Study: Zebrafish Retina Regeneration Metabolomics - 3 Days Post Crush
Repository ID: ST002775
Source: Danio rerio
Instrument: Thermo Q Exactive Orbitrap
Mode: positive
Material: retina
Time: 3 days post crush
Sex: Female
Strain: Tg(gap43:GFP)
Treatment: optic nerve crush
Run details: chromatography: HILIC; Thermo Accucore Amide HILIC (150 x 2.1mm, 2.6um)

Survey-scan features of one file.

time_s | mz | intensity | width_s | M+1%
373 | 88.087 | 6.7e5 | 4 | -
373 | 131.228 | 3.7e5 | 5 | -
373 | 87.726 | 3.1e5 | 6 | -
373 | 87.730 | 3.0e5 | 7 | -
373 | 91.866 | 2.2e5 | 6 | -
373 | 121.086 | 2.2e5 | 12 | -
374 | 678.336 | 2.2e6 | 5 | -
374 | 155.062 | 1.9e6 | 10 | -
374 | 547.267 | 1.5e6 | 6 | -
374 | 367.218 | 8.0e5 | 4 | -
374 | 155.056 | 5.1e5 | 9 | -
374 | 217.129 | 3.8e5 | 4 | -
375 | 307.110 | 1.6e6 | 3 | -
375 | 438.179 | 1.5e6 | 4 | -
375 | 176.041 | 1.1e6 | 4 | -
375 | 146.122 | 7.4e5 | 7 | -
375 | 172.133 | 7.1e5 | 5 | -
375 | 158.117 | 5.9e5 | 10 | -
375 | 329.092 | 2.8e5 | 7 | -
375 | 87.728 | 1.4e5 | 4 | -
376 | 189.134 | 7.3e5 | 8 | -
376 | 146.121 | 6.4e5 | 3 | -
378 | 187.108 | 2.3e6 | 5 | 8
378 | 329.156 | 1.5e6 | 4 | 12
378 | 351.138 | 1.1e6 | 5 | -
378 | 373.120 | 1.0e6 | 4 | -
378 | 172.097 | 2.2e5 | 6 | -
378 | 115.123 | 2.0e5 | 50 | -
379 | 82.053 | 1.6e6 | 6 | -
379 | 159.076 | 9.5e5 | 5 | -
379 | 81.045 | 8.0e5 | 4 | -
379 | 95.061 | 8.0e5 | 6 | -
379 | 173.081 | 4.6e5 | 27 | -
379 | 468.133 | 3.8e5 | 5 | -
379 | 153.089 | 3.8e5 | 4 | -
379 | 446.152 | 3.7e5 | 4 | -
379 | 111.069 | 2.4e5 | 4 | -
379 | 111.056 | 1.8e5 | 9 | -
379 | 202.192 | 1.4e5 | 5 | -
380 | 120.066 | 3.2e6 | 3 | -
380 | 461.113 | 2.3e6 | 5 | 15
380 | 439.131 | 2.2e6 | 5 | 15
380 | 157.080 | 8.1e5 | 4 | -
380 | 680.175 | 6.4e5 | 4 | 28
380 | 221.066 | 5.9e5 | 5 | -
380 | 138.066 | 4.9e5 | 4 | -
380 | 314.084 | 4.3e5 | 4 | -
380 | 258.025 | 3.6e5 | 4 | -
380 | 160.048 | 3.5e5 | 4 | -
380 | 156.113 | 2.8e5 | 10 | -
380 | 93.045 | 2.7e5 | 4 | -
380 | 274.092 | 2.6e5 | 4 | -
380 | 286.105 | 2.2e5 | 4 | -
380 | 300.084 | 1.9e5 | 14 | -
380 | 206.139 | 1.9e5 | 29 | -
380 | 477.087 | 1.8e5 | 4 | -
380 | 169.097 | 1.7e5 | 5 | -
381 | 242.051 | 2.9e6 | 6 | 13
381 | 184.073 | 1.1e6 | 21 | -
381 | 143.082 | 5.0e5 | 7 | -
381 | 228.116 | 2.9e5 | 8 | -
381 | 385.219 | 2.1e5 | 6 | -
381 | 172.106 | 1.8e5 | 8 | -
381 | 127.100 | 1.6e5 | 12 | -
381 | 284.294 | 1.5e5 | 65 | -
382 | 198.093 | 2.8e6 | 6 | -
382 | 164.029 | 1.0e6 | 4 | -
382 | 198.098 | 6.7e5 | 6 | -
383 | 214.101 | 1.9e6 | 7 | 11
383 | 203.139 | 6.4e5 | 6 | -
383 | 213.064 | 5.0e5 | 5 | -
383 | 219.071 | 4.4e5 | 4 | -
383 | 174.112 | 3.8e5 | 16 | -
383 | 288.075 | 3.1e5 | 4 | -
383 | 310.056 | 2.5e5 | 7 | -
383 | 270.064 | 1.7e5 | 6 | -
384 | 183.043 | 5.4e5 | 4 | -
384 | 205.118 | 4.2e5 | 6 | -
384 | 269.111 | 3.9e5 | 5 | -
384 | 227.007 | 3.8e5 | 3 | -
384 | 178.946 | 3.0e5 | 7 | -
384 | 150.102 | 2.6e5 | 5 | -
384 | 126.022 | 2.3e5 | 14 | -
384 | 247.227 | 1.6e5 | 16 | -
384 | 331.002 | 1.5e5 | 12 | -
384 | 377.145 | 1.5e5 | 9 | -
385 | 406.132 | 1.9e6 | 4 | 12
385 | 144.102 | 6.0e5 | 7 | -
385 | 244.075 | 5.3e5 | 7 | -
385 | 127.050 | 4.5e5 | 12 | -
385 | 184.094 | 4.4e5 | 9 | -
385 | 216.080 | 4.4e5 | 7 | -
385 | 214.064 | 4.2e5 | 8 | -
385 | 70.066 | 3.5e5 | 5 | -
385 | 124.938 | 3.2e5 | 7 | -
385 | 176.105 | 2.7e5 | 6 | -
385 | 332.192 | 2.7e5 | 5 | -
385 | 236.113 | 2.2e5 | 14 | -
385 | 189.087 | 2.0e5 | 5 | -
385 | 422.105 | 2.0e5 | 4 | -
385 | 208.088 | 1.9e5 | 4 | -
385 | 354.078 | 1.8e5 | 4 | -
385 | 137.046 | 1.7e5 | 13 | -
386 | 233.113 | 3.1e6 | 5 | 14
386 | 132.066 | 1.8e6 | 7 | -
386 | 247.129 | 1.7e6 | 7 | 13
386 | 112.076 | 1.5e6 | 7 | -
386 | 297.111 | 1.3e6 | 4 | -
386 | 291.021 | 1.3e6 | 4 | -
386 | 327.130 | 1.2e6 | 4 | -
386 | 104.071 | 1.2e6 | 6 | 7
386 | 268.956 | 7.7e5 | 7 | -
386 | 132.079 | 6.0e5 | 8 | -
386 | 255.095 | 4.5e5 | 6 | -
386 | 168.096 | 3.6e5 | 3 | -
386 | 243.145 | 3.2e5 | 5 | -
386 | 98.984 | 2.8e5 | 5 | -
386 | 186.107 | 2.2e5 | 5 | -
386 | 280.139 | 2.0e5 | 8 | -
386 | 164.092 | 1.7e5 | 6 | -
386 | 334.113 | 1.6e5 | 5 | -
386 | 218.084 | 1.5e5 | 6 | -
386 | 151.048 | 1.4e5 | 4 | -
387 | 102.055 | 3.4e6 | 7 | 6
387 | 74.061 | 1.7e6 | 10 | -
387 | 290.938 | 1.7e6 | 6 | -
387 | 311.123 | 1.0e6 | 5 | -
387 | 269.161 | 7.4e5 | 9 | 20
387 | 361.198 | 6.3e5 | 5 | -
387 | 424.912 | 5.7e5 | 7 | -
387 | 179.048 | 5.3e5 | 5 | -
387 | 279.101 | 5.0e5 | 4 | -
387 | 83.061 | 4.3e5 | 6 | -
387 | 374.105 | 3.8e5 | 8 | -
387 | 206.102 | 3.6e5 | 8 | -
387 | 134.982 | 2.6e5 | 4 | -
387 | 230.133 | 2.5e5 | 7 | -
387 | 172.938 | 2.1e5 | 9 | -
387 | 228.098 | 2.1e5 | 13 | -
387 | 121.966 | 1.9e5 | 8 | -
387 | 208.118 | 1.9e5 | 6 | -
387 | 181.139 | 1.7e5 | 10 | -
387 | 179.074 | 1.5e5 | 8 | -
387 | 306.912 | 1.5e5 | 6 | -
388 | 224.113 | 8.6e5 | 8 | -
388 | 162.119 | 8.3e5 | 9 | -
388 | 183.074 | 5.2e5 | 5 | -
388 | 162.091 | 5.1e5 | 7 | -
388 | 162.121 | 3.8e5 | 9 | -
388 | 103.039 | 3.7e5 | 8 | -
388 | 100.112 | 2.8e5 | 66 | -
388 | 180.088 | 2.6e5 | 4 | -
388 | 214.127 | 1.9e5 | 13 | -
388 | 155.070 | 1.9e5 | 32 | -
388 | 122.081 | 1.9e5 | 7 | -
388 | 284.160 | 1.8e5 | 5 | -
388 | 333.300 | 1.7e5 | 17 | -
388 | 352.123 | 1.6e5 | 10 | -
388 | 162.150 | 1.6e5 | 6 | -
388 | 115.087 | 1.4e5 | 7 | -
389 | 116.071 | 1.7e6 | 9 | -
389 | 217.118 | 9.3e5 | 4 | -
389 | 190.107 | 7.1e5 | 9 | -
389 | 275.160 | 5.0e5 | 6 | -
389 | 260.160 | 4.9e5 | 7 | -
389 | 85.029 | 4.1e5 | 7 | -
389 | 305.074 | 3.6e5 | 4 | -
389 | 127.123 | 3.1e5 | 12 | -
389 | 767.028 | 2.4e5 | 12 | -
389 | 198.074 | 2.3e5 | 6 | -
389 | 200.049 | 1.6e5 | 5 | -
389 | 332.095 | 1.5e5 | 6 | -
390 | 381.079 | 3.3e6 | 4 | -
390 | 162.117 | 2.5e6 | 12 | -
390 | 462.181 | 2.1e6 | 5 | -
390 | 126.103 | 2.1e6 | 6 | -
390 | 113.108 | 1.7e6 | 10 | -
390 | 144.065 | 1.4e6 | 4 | -
390 | 388.181 | 1.4e6 | 4 | -
390 | 113.000 | 1.1e6 | 10 | -
390 | 162.118 | 9.1e5 | 12 | -
390 | 145.049 | 8.8e5 | 4 | -
390 | 306.111 | 7.5e5 | 4 | -
390 | 163.060 | 6.2e5 | 5 | -
390 | 173.081 | 4.8e5 | 22 | -
390 | 633.054 | 4.5e5 | 5 | -
390 | 127.039 | 4.2e5 | 5 | -
390 | 73.065 | 3.8e5 | 89 | -
390 | 199.144 | 2.8e5 | 10 | -
390 | 515.054 | 1.7e5 | 12 | -
391 | 541.173 | 1.1e6 | 3 | -
391 | 124.087 | 7.1e5 | 9 | -
391 | 97.029 | 2.6e5 | 9 | -
391 | 182.081 | 2.4e5 | 5 | -
391 | 166.097 | 1.4e5 | 10 | -
392 | 81.045 | 5.4e5 | 4 | -
392 | 169.116 | 2.2e5 | 4 | -
392 | 326.146 | 1.9e5 | 4 | -
393 | 261.144 | 3.2e6 | 7 | -
393 | 95.061 | 1.9e6 | 5 | -
393 | 124.087 | 1.0e6 | 5 | -
393 | 68.050 | 3.5e5 | 5 | -
393 | 485.120 | 1.9e5 | 5 | -
393 | 154.073 | 1.7e5 | 6 | -
394 | 109.076 | 1.5e6 | 6 | -
394 | 170.092 | 6.2e5 | 7 | -
394 | 194.092 | 4.1e5 | 6 | -
394 | 173.092 | 3.9e5 | 10 | -
394 | 330.129 | 2.9e5 | 6 | -
394 | 167.105 | 2.8e5 | 5 | -
394 | 263.160 | 2.5e5 | 4 | -
394 | 407.110 | 2.4e5 | 9 | -
394 | 74.024 | 1.7e5 | 12 | -
395 | 213.084 | 2.3e6 | 9 | -
395 | 158.118 | 2.1e6 | 6 | 13
395 | 304.161 | 3.5e5 | 6 | -
395 | 315.051 | 2.8e5 | 7 | -
395 | 789.546 | 1.6e5 | 12 | -
396 | 342.139 | 6.0e5 | 5 | -
396 | 157.097 | 5.2e5 | 5 | -
396 | 277.176 | 3.8e5 | 4 | -
396 | 174.076 | 3.5e5 | 7 | -
396 | 115.087 | 3.4e5 | 5 | -
396 | 158.081 | 3.0e5 | 5 | -
396 | 333.192 | 2.9e5 | 4 | -
397 | 381.079 | 2.9e6 | 6 | 12
397 | 106.050 | 2.9e6 | 3 | -
397 | 499.079 | 2.5e6 | 6 | 15
397 | 357.134 | 2.1e6 | 7 | 14
397 | 152.074 | 1.0e6 | 5 | -
397 | 451.176 | 5.4e5 | 3 | -
397 | 485.064 | 4.4e5 | 6 | -
397 | 219.134 | 2.8e5 | 8 | -
397 | 789.568 | 2.4e5 | 10 | -
397 | 75.032 | 2.2e5 | 7 | -
397 | 87.729 | 1.8e5 | 14 | -
397 | 87.729 | 1.5e5 | 10 | -
398 | 511.174 | 3.4e6 | 6 | 16
398 | 148.073 | 3.3e6 | 7 | 7
398 | 286.151 | 7.5e5 | 4 | -
398 | 171.076 | 5.6e5 | 9 | -
398 | 533.156 | 4.0e5 | 6 | -
398 | 458.257 | 3.9e5 | 5 | -
398 | 172.133 | 1.7e5 | 10 | -
398 | 347.065 | 1.5e5 | 5 | -
399 | 310.176 | 2.2e6 | 8 | 15
399 | 205.118 | 3.3e5 | 6 | -
399 | 88.040 | 3.1e5 | 9 | -
399 | 261.108 | 3.0e5 | 4 | -
399 | 227.100 | 2.4e5 | 8 | -
399 | 216.063 | 2.3e5 | 4 | -
399 | 265.154 | 2.2e5 | 7 | -
399 | 443.085 | 2.2e5 | 9 | -
399 | 293.145 | 2.0e5 | 6 | -
399 | 117.139 | 1.8e5 | 32 | -
399 | 89.108 | 1.7e5 | 43 | -
401 | 293.084 | 1.4e6 | 5 | -
401 | 130.053 | 1.3e6 | 7 | -
401 | 91.050 | 1.2e6 | 9 | -
401 | 337.109 | 1.1e6 | 6 | 10
401 | 401.214 | 1.1e6 | 5 | -
401 | 325.015 | 8.3e5 | 8 | -
401 | 147.082 | 4.0e5 | 10 | -
401 | 413.177 | 3.9e5 | 4 | -
401 | 108.057 | 3.5e5 | 8 | -
401 | 147.057 | 3.0e5 | 7 | -
401 | 147.083 | 2.4e5 | 9 | -
401 | 147.067 | 2.3e5 | 8 | -
401 | 371.047 | 1.4e5 | 9 | -
402 | 132.102 | 2.6e6 | 6 | 7
402 | 213.123 | 1.9e6 | 13 | 13
402 | 315.127 | 1.5e6 | 7 | -
402 | 147.080 | 9.0e5 | 9 | -
402 | 130.054 | 5.7e5 | 8 | -
402 | 303.033 | 4.9e5 | 7 | -
402 | 331.092 | 4.8e5 | 7 | 30
402 | 359.091 | 4.6e5 | 7 | -
402 | 252.170 | 3.8e5 | 6 | -
402 | 437.007 | 3.7e5 | 6 | -
402 | 130.055 | 2.7e5 | 12 | -
402 | 493.065 | 2.4e5 | 6 | -
402 | 150.084 | 2.2e5 | 7 | -
402 | 85.053 | 1.8e5 | 13 | -
402 | 449.102 | 1.7e5 | 5 | -
402 | 150.076 | 1.5e5 | 12 | -
403 | 400.132 | 1.4e6 | 4 | -
403 | 225.134 | 9.5e5 | 7 | -
403 | 263.160 | 9.5e5 | 4 | -
403 | 266.123 | 8.3e5 | 12 | 18
403 | 322.187 | 6.5e5 | 6 | -
403 | 170.055 | 6.5e5 | 7 | -
403 | 378.150 | 4.2e5 | 3 | -
403 | 314.171 | 4.2e5 | 12 | -
403 | 352.161 | 2.9e5 | 5 | -
403 | 130.056 | 2.5e5 | 10 | -
403 | 207.014 | 2.5e5 | 9 | -
403 | 310.999 | 2.3e5 | 7 | -
403 | 343.161 | 2.0e5 | 5 | -
403 | 103.956 | 1.6e5 | 15 | -
403 | 303.202 | 1.6e5 | 6 | -
404 | 203.053 | 2.8e6 | 4 | -
404 | 294.181 | 9.8e5 | 5 | -
404 | 272.143 | 4.5e5 | 12 | -
404 | 167.022 | 4.1e5 | 9 | -
404 | 266.160 | 2.1e5 | 4 | -
404 | 124.037 | 1.7e5 | 6 | -
404 | 170.065 | 1.6e5 | 10 | -
405 | 161.128 | 1.5e6 | 6 | 9
405 | 347.203 | 9.9e5 | 5 | 16
405 | 154.059 | 5.2e5 | 4 | -
405 | 153.024 | 4.3e5 | 4 | -
405 | 206.055 | 3.9e5 | 14 | -
405 | 294.145 | 3.5e5 | 5 | -
405 | 186.074 | 3.3e5 | 4 | -
405 | 246.145 | 3.0e5 | 7 | -
405 | 181.139 | 2.8e5 | 23 | -
405 | 225.084 | 2.5e5 | 14 | -
405 | 136.048 | 2.2e5 | 5 | -
405 | 197.090 | 2.0e5 | 8 | -
406 | 288.203 | 2.3e6 | 6 | 12
406 | 79.022 | 1.5e6 | 7 | -
406 | 226.155 | 7.6e5 | 8 | -
406 | 319.140 | 6.6e5 | 12 | 15
406 | 156.964 | 6.0e5 | 7 | -
406 | 284.160 | 3.4e5 | 10 | -
406 | 321.165 | 2.6e5 | 12 | -
407 | 198.087 | 2.9e6 | 12 | -
407 | 450.222 | 9.3e5 | 7 | 46
407 | 245.113 | 5.8e5 | 8 | -
407 | 572.376 | 3.8e5 | 6 | -
407 | 367.056 | 3.0e5 | 4 | -
407 | 395.149 | 2.2e5 | 5 | -
407 | 332.075 | 1.7e5 | 13 | -
408 | 161.092 | 1.6e6 | 8 | -
408 | 361.183 | 1.6e6 | 4 | 14
408 | 361.059 | 8.5e5 | 5 | -
408 | 144.982 | 8.1e5 | 19 | -
408 | 148.055 | 6.9e5 | 7 | -
408 | 325.998 | 6.8e5 | 4 | -
408 | 383.041 | 3.6e5 | 4 | -
408 | 339.077 | 3.6e5 | 4 | -
408 | 304.017 | 3.4e5 | 4 | -
408 | 176.106 | 3.2e5 | 7 | -
408 | 142.948 | 2.7e5 | 5 | -
408 | 157.170 | 2.5e5 | 9 | -
408 | 227.139 | 2.4e5 | 10 | -
408 | 260.106 | 2.4e5 | 10 | -
408 | 134.081 | 2.4e5 | 44 | -
408 | 347.980 | 2.4e5 | 4 | -
408 | 276.922 | 1.7e5 | 5 | -
408 | 214.006 | 1.7e5 | 4 | -
409 | 221.113 | 2.1e6 | 5 | -
409 | 377.145 | 1.8e6 | 10 | -
409 | 131.034 | 1.3e6 | 6 | -
409 | 130.048 | 8.1e5 | 6 | -
409 | 70.066 | 7.3e5 | 4 | -
409 | 188.035 | 7.1e5 | 6 | -
409 | 141.066 | 6.7e5 | 27 | -
409 | 186.016 | 5.9e5 | 5 | -
409 | 114.055 | 5.5e5 | 6 | -
409 | 276.155 | 5.4e5 | 4 | -
409 | 243.095 | 5.1e5 | 5 | -
409 | 333.060 | 4.7e5 | 5 | -
409 | 148.066 | 4.4e5 | 7 | -
409 | 177.025 | 4.1e5 | 4 | -
409 | 220.067 | 3.6e5 | 4 | -
409 | 199.082 | 3.5e5 | 6 | -
409 | 148.042 | 3.5e5 | 6 | -
409 | 216.057 | 3.5e5 | 6 | -
409 | 215.062 | 3.3e5 | 5 | -
409 | 311.983 | 3.2e5 | 4 | -
409 | 373.180 | 3.1e5 | 4 | -
409 | 190.118 | 2.7e5 | 4 | -
409 | 85.029 | 2.6e5 | 6 | -
409 | 181.058 | 2.2e5 | 5 | -
409 | 393.119 | 2.2e5 | 12 | -
409 | 351.033 | 2.1e5 | 6 | -
409 | 171.017 | 1.9e5 | 7 | -
409 | 413.203 | 1.6e5 | 7 | -
409 | 349.032 | 1.5e5 | 7 | -
410 | 113.071 | 3.1e6 | 5 | 6
410 | 231.097 | 2.2e6 | 5 | -
410 | 148.063 | 2.1e6 | 5 | -
410 | 233.113 | 1.8e6 | 5 | 14
410 | 116.071 | 1.5e6 | 9 | 7
410 | 203.102 | 1.4e6 | 6 | -
410 | 148.056 | 1.2e6 | 5 | -
410 | 115.087 | 1.1e6 | 6 | -
410 | 177.100 | 9.6e5 | 6 | -
410 | 133.097 | 7.3e5 | 7 | -
410 | 130.098 | 6.2e5 | 7 | -
410 | 152.070 | 5.7e5 | 6 | -
410 | 173.092 | 5.4e5 | 12 | -
410 | 160.073 | 4.1e5 | 6 | -
410 | 116.034 | 3.5e5 | 6 | -
410 | 87.056 | 3.4e5 | 10 | -
410 | 148.054 | 2.7e5 | 5 | -
410 | 74.024 | 2.6e5 | 7 | -
410 | 359.240 | 2.4e5 | 5 | -
410 | 90.092 | 2.1e5 | 79 | -
